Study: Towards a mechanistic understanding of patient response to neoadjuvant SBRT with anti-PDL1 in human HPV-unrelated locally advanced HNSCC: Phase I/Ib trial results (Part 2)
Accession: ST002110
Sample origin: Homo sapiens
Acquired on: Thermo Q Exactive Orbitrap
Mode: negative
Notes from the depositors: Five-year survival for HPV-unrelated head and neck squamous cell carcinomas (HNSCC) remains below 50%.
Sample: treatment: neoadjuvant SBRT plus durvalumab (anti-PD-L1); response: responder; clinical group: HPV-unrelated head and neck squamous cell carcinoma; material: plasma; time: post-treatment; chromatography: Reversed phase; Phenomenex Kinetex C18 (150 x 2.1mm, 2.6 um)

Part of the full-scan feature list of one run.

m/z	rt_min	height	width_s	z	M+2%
146.009	2.29	6.8e4	21	-	-
217.047	2.29	6.7e4	20	-	-
220.037	2.29	6.6e4	10	-	-
206.031	2.29	6.5e4	13	-	-
218.068	2.29	6.1e4	19	-	-
214.060	2.29	6.1e4	19	-	-
264.064	2.29	6.0e4	20	-	-
204.088	2.29	6.0e4	13	-	-
191.020	2.29	6.0e4	20	-	-
228.064	2.29	5.9e4	10	-	-
279.075	2.29	5.9e4	13	-	-
226.048	2.29	5.9e4	19	-	-
178.036	2.29	5.8e4	19	-	-
198.029	2.29	5.7e4	18	-	-
222.078	2.29	5.6e4	17	-	-
226.036	2.29	5.5e4	21	-	-
227.032	2.29	5.5e4	19	-	-
185.010	2.29	5.3e4	19	-	-
246.053	2.29	5.3e4	9	-	-
230.068	2.29	5.2e4	20	-	-
203.068	2.29	5.2e4	22	-	-
253.084	2.29	5.1e4	24	-	-
208.050	2.29	5.1e4	21	-	-
112.014	2.29	5.1e4	15	-	-
254.043	2.29	5.0e4	12	-	-
236.032	2.29	4.9e4	10	-	-
261.064	2.29	4.8e4	17	-	-
249.053	2.29	4.6e4	17	-	-
232.037	2.29	4.6e4	7	-	-
117.044	2.29	4.6e4	10	-	-
117.032	2.29	4.4e4	14	-	-
214.048	2.29	4.3e4	17	-	-
218.031	2.29	4.2e4	3	-	-
256.059	2.29	4.2e4	20	-	-
211.049	2.29	4.1e4	18	-	-
203.044	2.29	4.0e4	21	-	-
197.065	2.29	3.9e4	8	-	-
199.080	2.29	3.9e4	3	-	-
178.049	2.29	3.7e4	6	-	-
265.059	2.29	3.5e4	5	-	-
118.023	2.30	8.4e4	20	-	-
105.027	2.30	5.2e4	20	-	-
194.021	2.30	4.0e4	12	-	-
184.050	2.31	7.5e4	20	-	-
266.116	2.31	5.4e4	14	-	-
164.009	2.31	3.0e4	6	-	-
223.170	2.31	1.7e5	1	-	-
196.037	2.32	3.9e4	4	-	-
134.893	2.34	7.2e4	4	-	-
119.060	2.34	4.7e4	16	-	-
276.100	2.34	4.1e4	2	-	-
143.047	2.34	4.0e4	20	-	-
242.079	2.34	4.0e4	5	-	-
122.054	2.34	3.6e4	4	-	-
135.006	2.34	3.4e4	2	-	-
199.044	2.34	3.2e4	8	-	-
94.011	2.34	9.3e4	20	-	-
119.043	2.34	7.9e4	20	-	-
150.017	2.34	7.0e4	14	-	-
181.035	2.34	5.4e4	4	-	-
126.008	2.34	3.9e4	6	-	-
92.032	2.34	3.7e4	6	-	-
81.008	2.34	3.5e4	8	-	-
251.080	2.34	3.2e4	3	-	-
136.038	2.34	3.1e4	5	-	-
110.023	2.34	3.1e4	2	-	-
114.008	2.35	1.6e5	10	-	-
196.050	2.35	8.5e4	21	-	-
151.014	2.35	3.6e4	10	-	-
194.034	2.35	5.9e4	19	-	-
197.065	2.36	3.6e4	13	-	-
157.027	2.37	4.8e4	10	-	-
193.038	2.37	3.9e4	4	-	-
94.028	2.37	3.2e4	3	-	-
211.062	2.38	3.9e4	9	-	-
249.064	2.38	3.5e4	10	-	-
183.018	2.38	2.8e4	2	-	-
184.038	2.38	4.9e4	23	-	-
232.037	2.38	4.7e4	7	-	-
275.080	2.38	4.2e4	5	-	-
235.037	2.38	4.2e4	10	-	-
277.095	2.38	3.9e4	21	-	-
168.019	2.38	3.6e4	4	-	-
212.021	2.38	3.5e4	3	-	-
181.015	2.38	3.0e4	3	-	-
181.039	2.39	4.2e4	5	-	-
390.312	2.41	6.7e4	16	-	-
226.061	2.41	4.9e4	19	-	-
151.061	2.41	4.8e4	6	-	-
176.033	2.41	3.4e4	9	-	-
293.090	2.41	3.0e4	1	-	-
283.264	2.41	2.9e4	3	-	-
196.037	2.42	3.3e4	4	-	-
178.049	2.42	3.2e4	7	-	-
92.032	2.44	2.9e4	2	-	-
86.023	2.44	2.6e4	2	-	-
500.278	2.44	5.9e4	4	-	-
209.046	2.44	2.8e4	2	-	-
164.009	2.44	2.6e4	4	-	-
857.518	2.45	4.3e4	5	-	-
181.035	2.47	2.9e4	3	-	-
275.080	2.47	2.8e4	7	-	-
186.030	2.47	2.5e4	3	-	-
279.111	2.48	4.0e4	14	-	-
199.081	2.48	3.0e4	4	-	-
278.116	2.48	4.1e4	11	-	-
251.201	2.49	7.5e4	1	-	-
828.576	2.49	4.8e4	4	-	-
136.890	2.49	4.5e4	4	-	-
191.093	2.49	3.8e4	3	-	-
377.300	2.49	3.8e4	9	-	-
228.100	2.49	3.5e4	8	-	-
291.111	2.49	3.1e4	8	-	-
377.289	2.49	3.0e4	4	-	-
268.095	2.49	2.9e4	2	-	-
164.082	2.49	2.8e4	11	-	-
883.533	2.49	2.8e4	3	-	-
241.120	2.49	2.5e4	8	-	-
255.100	2.50	3.7e4	9	-	-
143.047	2.50	2.3e4	8	-	-
84.019	2.50	2.2e4	5	-	-
854.591	2.51	3.1e4	5	-	-
805.579	2.51	2.7e4	3	-	-
209.046	2.55	2.0e4	3	-	-
154.027	2.55	9.1e4	4	-	-
145.022	2.55	2.4e4	5	-	-
249.064	2.55	2.2e4	19	-	-
476.278	2.56	9.8e4	5	1	-
203.044	2.56	2.4e4	10	-	-
249.053	2.56	2.1e4	3	-	-
833.519	2.56	4.0e4	4	-	-
520.393	2.56	3.9e4	4	-	-
188.045	2.56	2.6e4	8	-	-
792.531	2.56	2.0e4	3	-	-
181.039	2.57	2.7e4	24	-	-
278.079	2.58	2.1e4	4	-	-
367.261	2.60	3.4e4	3	-	-
802.561	2.60	1.3e5	4	1	-
365.264	2.60	8.5e4	10	-	-
804.575	2.60	6.2e4	4	1	-
830.591	2.60	6.1e4	19	-	-
854.592	2.60	3.5e4	13	-	-
255.233	2.60	3.4e4	13	-	-
92.032	2.60	3.0e4	19	-	-
110.043	2.60	2.6e4	6	-	-
137.993	2.60	2.5e4	4	-	-
114.018	2.60	2.5e4	9	-	-
214.048	2.60	2.2e4	4	-	-
454.272	2.60	2.1e4	2	-	-
114.008	2.61	9.7e4	5	-	-
176.033	2.61	2.6e4	6	-	-
178.036	2.61	2.6e4	9	-	-
268.095	2.61	2.6e4	8	-	-
199.080	2.61	2.4e4	6	-	-
136.033	2.61	2.4e4	3	-	-
181.035	2.61	2.3e4	4	-	-
175.036	2.61	2.3e4	4	-	-
256.059	2.61	2.3e4	4	-	-
206.031	2.61	2.2e4	4	-	-
112.014	2.61	2.0e4	4	-	-
128.011	2.62	1.6e5	3	-	-
143.018	2.62	2.7e4	15	-	-
147.049	2.62	2.5e4	4	-	-
220.062	2.62	2.2e4	12	-	-
83.000	2.62	1.8e4	5	-	-
213.041	2.63	2.4e4	14	-	-
195.054	2.63	2.2e4	7	-	-
157.027	2.64	2.8e4	6	-	-
134.893	2.66	1.6e5	2	-	-
112.984	2.66	3.0e4	2	-	-
197.065	2.66	2.6e4	11	-	-
254.116	2.66	2.3e4	7	-	-
147.055	2.66	2.0e4	3	-	-
178.049	2.67	2.2e4	7	-	-
114.008	2.68	8.6e4	3	-	-
228.064	2.68	2.4e4	16	-	-
127.016	2.68	2.3e4	2	-	-
164.028	2.68	2.1e4	4	-	-
215.057	2.68	2.0e4	4	-	-
329.248	2.69	1.8e5	1	-	-
154.027	2.69	1.1e5	8	-	-
805.578	2.69	3.2e4	7	-	-
377.290	2.69	2.7e4	10	-	-
129.045	2.69	2.7e4	7	-	-
235.037	2.69	2.4e4	9	-	-
145.022	2.69	2.4e4	8	-	-
199.081	2.69	2.4e4	10	-	-
268.059	2.69	2.2e4	4	-	-
214.048	2.69	2.1e4	4	-	-
173.070	2.69	2.9e4	19	-	-
214.109	2.71	2.5e4	8	-	-
112.984	2.71	2.3e4	4	-	-
476.278	2.71	2.3e4	2	-	-
583.513	2.71	7.1e4	2	-	-
377.300	2.71	2.5e4	6	-	-
164.082	2.71	2.1e4	3	-	-
277.095	2.72	2.0e4	3	-	-
137.054	2.72	1.8e4	3	-	-
747.566	2.73	6.5e4	6	1	-
367.261	2.73	2.7e4	8	-	-
